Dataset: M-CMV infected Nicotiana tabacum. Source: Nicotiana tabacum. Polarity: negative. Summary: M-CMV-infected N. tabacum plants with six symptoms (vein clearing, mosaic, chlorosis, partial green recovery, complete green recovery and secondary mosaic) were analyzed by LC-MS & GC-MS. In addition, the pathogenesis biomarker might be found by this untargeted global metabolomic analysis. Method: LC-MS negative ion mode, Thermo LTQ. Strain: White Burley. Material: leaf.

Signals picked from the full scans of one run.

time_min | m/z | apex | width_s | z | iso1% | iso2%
6.27 | 203.0 | 9.9e2 | 13 | - | - | -
6.27 | 965.4 | 8.9e2 | 5 | - | - | -
6.27 | 336.6 | 8.7e2 | 3 | - | - | -
6.28 | 745.2 | 1.1e3 | 4 | - | - | -
6.28 | 209.1 | 1.0e3 | 22 | - | - | -
6.28 | 231.0 | 7.2e2 | 25 | - | - | -
6.29 | 228.1 | 1.8e3 | 8 | - | - | -
6.29 | 279.3 | 1.3e3 | 9 | - | - | -
6.29 | 286.9 | 1.2e3 | 9 | - | - | -
6.29 | 417.8 | 1.0e3 | 7 | - | - | -
6.30 | 418.3 | 1.7e3 | 6 | - | - | -
6.30 | 417.0 | 1.3e3 | 5 | - | - | -
6.30 | 312.6 | 1.3e3 | 6 | - | - | -
6.30 | 309.0 | 8.8e2 | 3 | - | - | -
6.30 | 215.1 | 8.3e2 | 19 | - | - | -
6.30 | 204.2 | 8.2e2 | 12 | - | - | -
6.31 | 250.7 | 4.8e3 | 6 | - | - | -
6.31 | 264.4 | 1.7e3 | 3 | - | - | -
6.31 | 370.8 | 1.6e3 | 7 | - | - | -
6.31 | 438.8 | 8.0e2 | 3 | - | - | -
6.31 | 460.9 | 7.8e2 | 3 | - | - | -
6.31 | 334.1 | 1.3e3 | 3 | - | - | -
6.31 | 484.7 | 1.1e3 | 6 | - | - | -
6.31 | 524.1 | 1.0e3 | 4 | - | - | -
6.31 | 314.9 | 9.7e2 | 19 | - | - | -
6.31 | 364.7 | 8.6e2 | 8 | - | - | -
6.31 | 433.0 | 7.4e2 | 4 | - | - | -
6.32 | 272.8 | 1.8e3 | 10 | - | - | -
6.32 | 116.1 | 1.8e3 | 31 | - | - | -
6.32 | 356.1 | 1.4e3 | 5 | - | - | -
6.32 | 210.1 | 9.9e2 | 8 | - | - | -
6.32 | 313.1 | 8.8e2 | 10 | - | - | -
6.32 | 432.5 | 7.5e2 | 5 | - | - | -
6.33 | 524.6 | 1.4e3 | 5 | - | - | -
6.33 | 378.9 | 1.0e3 | 7 | - | - | -
6.33 | 434.9 | 7.5e2 | 3 | - | - | -
6.34 | 350.7 | 1.1e3 | 10 | - | - | -
6.34 | 292.4 | 9.2e2 | 8 | - | - | -
6.34 | 384.5 | 8.0e2 | 5 | - | - | -
6.34 | 396.3 | 7.3e2 | 2 | - | - | -
